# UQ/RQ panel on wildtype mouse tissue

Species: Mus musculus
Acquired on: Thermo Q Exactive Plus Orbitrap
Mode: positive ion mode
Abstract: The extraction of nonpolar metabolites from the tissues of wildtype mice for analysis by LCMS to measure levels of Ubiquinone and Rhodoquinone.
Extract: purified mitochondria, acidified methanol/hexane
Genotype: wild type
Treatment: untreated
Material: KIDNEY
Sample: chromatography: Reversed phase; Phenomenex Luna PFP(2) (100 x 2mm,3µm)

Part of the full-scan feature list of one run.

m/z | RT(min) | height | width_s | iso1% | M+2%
725.518 | 4.26 | 1.1e5 | 4 | - | -
772.628 | 4.26 | 1.0e5 | 3 | - | -
633.509 | 4.26 | 5.9e4 | 4 | - | -
610.526 | 4.26 | 5.4e4 | 8 | - | -
962.632 | 4.27 | 1.8e5 | 5 | 74 | 25
967.576 | 4.27 | 1.5e5 | 4 | - | -
677.458 | 4.27 | 1.3e5 | 6 | - | -
616.455 | 4.27 | 1.3e5 | 3 | - | -
901.619 | 4.27 | 1.1e5 | 7 | - | -
705.489 | 4.27 | 9.6e4 | 9 | - | -
958.726 | 4.27 | 9.0e4 | 6 | 67 | 49
956.735 | 4.27 | 8.5e4 | 15 | - | -
980.717 | 4.27 | 7.6e4 | 4 | 79 | -
902.634 | 4.27 | 6.8e4 | 8 | - | -
803.576 | 4.27 | 6.4e4 | 7 | - | -
836.621 | 4.27 | 6.2e4 | 4 | - | -
814.617 | 4.27 | 5.6e4 | 4 | - | -
791.549 | 4.27 | 5.0e4 | 4 | - | -
884.670 | 4.27 | 4.9e4 | 4 | - | -
903.649 | 4.27 | 4.9e4 | 8 | - | -
734.561 | 4.27 | 4.5e4 | 4 | - | -
657.514 | 4.28 | 1.4e5 | 10 | - | -
751.538 | 4.28 | 1.0e5 | 6 | - | -
771.591 | 4.28 | 9.3e4 | 4 | - | -
675.516 | 4.28 | 9.0e4 | 10 | - | -
628.394 | 4.28 | 8.2e4 | 5 | - | -
785.582 | 4.28 | 7.9e4 | 6 | - | -
626.476 | 4.28 | 6.7e4 | 7 | - | -
745.567 | 4.28 | 6.2e4 | 11 | - | -
968.595 | 4.28 | 6.1e4 | 4 | - | -
627.486 | 4.28 | 5.8e4 | 6 | - | -
629.400 | 4.28 | 5.7e4 | 2 | - | -
792.232 | 4.28 | 5.7e4 | 5 | - | -
793.236 | 4.28 | 4.9e4 | 4 | - | -
927.668 | 4.28 | 4.6e4 | 6 | 93 | -
752.513 | 4.28 | 4.6e4 | 7 | - | -
985.728 | 4.28 | 4.2e4 | 3 | - | -
604.470 | 4.28 | 4.0e4 | 2 | - | -
656.512 | 4.29 | 1.2e5 | 8 | - | -
717.567 | 4.29 | 8.8e4 | 2 | - | -
866.681 | 4.29 | 8.2e4 | 4 | 74 | -
897.732 | 4.29 | 5.7e4 | 5 | - | -
775.589 | 4.29 | 5.2e4 | 5 | - | -
871.567 | 4.29 | 5.1e4 | 4 | - | -
737.482 | 4.29 | 4.1e4 | 4 | - | -
601.478 | 4.30 | 1.3e5 | 14 | 41 | -
942.250 | 4.30 | 8.9e4 | 3 | - | -
656.621 | 4.30 | 8.0e4 | 3 | - | -
649.460 | 4.30 | 7.6e4 | 7 | - | -
757.586 | 4.30 | 7.3e4 | 7 | - | -
693.476 | 4.30 | 7.2e4 | 6 | 30 | -
900.586 | 4.30 | 7.2e4 | 4 | - | -
944.249 | 4.30 | 6.8e4 | 2 | - | -
747.542 | 4.30 | 6.2e4 | 4 | - | -
852.589 | 4.30 | 5.6e4 | 4 | 63 | -
887.655 | 4.30 | 5.2e4 | 4 | 65 | -
909.697 | 4.30 | 3.8e4 | 7 | - | -
666.442 | 4.31 | 1.2e5 | 2 | - | -
900.594 | 4.31 | 7.7e4 | 9 | - | -
632.989 | 4.31 | 7.5e4 | 13 | - | -
743.581 | 4.31 | 7.2e4 | 5 | - | -
809.585 | 4.31 | 6.8e4 | 4 | - | -
730.567 | 4.31 | 6.7e4 | 4 | - | -
832.607 | 4.31 | 6.5e4 | 4 | - | -
859.627 | 4.31 | 6.4e4 | 7 | - | -
722.028 | 4.31 | 5.8e4 | 9 | - | -
947.735 | 4.31 | 5.5e4 | 9 | - | -
693.005 | 4.31 | 5.4e4 | 10 | - | -
941.593 | 4.31 | 4.7e4 | 6 | - | -
952.654 | 4.31 | 4.2e4 | 5 | - | -
703.416 | 4.32 | 9.3e4 | 3 | - | -
633.449 | 4.32 | 8.2e4 | 4 | - | -
772.619 | 4.32 | 6.6e4 | 7 | - | -
745.583 | 4.32 | 6.5e4 | 4 | - | -
846.628 | 4.32 | 5.5e4 | 12 | - | -
780.068 | 4.32 | 5.4e4 | 3 | - | -
753.512 | 4.32 | 4.8e4 | 6 | - | -
603.966 | 4.32 | 4.7e4 | 14 | - | -
865.656 | 4.32 | 3.9e4 | 8 | - | -
662.008 | 4.33 | 9.8e4 | 11 | 22 | -
931.215 | 4.33 | 8.4e4 | 2 | 67 | -
968.709 | 4.33 | 8.4e4 | 4 | - | -
688.526 | 4.33 | 6.7e4 | 4 | - | -
660.520 | 4.33 | 6.3e4 | 8 | - | -
615.368 | 4.33 | 5.9e4 | 2 | - | -
943.697 | 4.33 | 4.7e4 | 7 | - | -
727.566 | 4.33 | 4.7e4 | 6 | - | -
663.985 | 4.33 | 4.4e4 | 11 | - | -
809.091 | 4.33 | 3.9e4 | 8 | 65 | -
979.681 | 4.34 | 1.1e5 | 5 | 87 | -
673.527 | 4.34 | 1.1e5 | 3 | - | -
655.489 | 4.34 | 9.3e4 | 10 | - | -
799.613 | 4.34 | 7.6e4 | 8 | 80 | -
827.606 | 4.34 | 7.3e4 | 7 | - | -
857.667 | 4.34 | 6.1e4 | 4 | - | -
751.048 | 4.34 | 5.5e4 | 7 | 64 | -
847.623 | 4.34 | 5.4e4 | 6 | - | -
752.504 | 4.34 | 5.1e4 | 10 | - | -
630.511 | 4.34 | 4.9e4 | 8 | - | -
985.710 | 4.34 | 4.6e4 | 4 | - | -
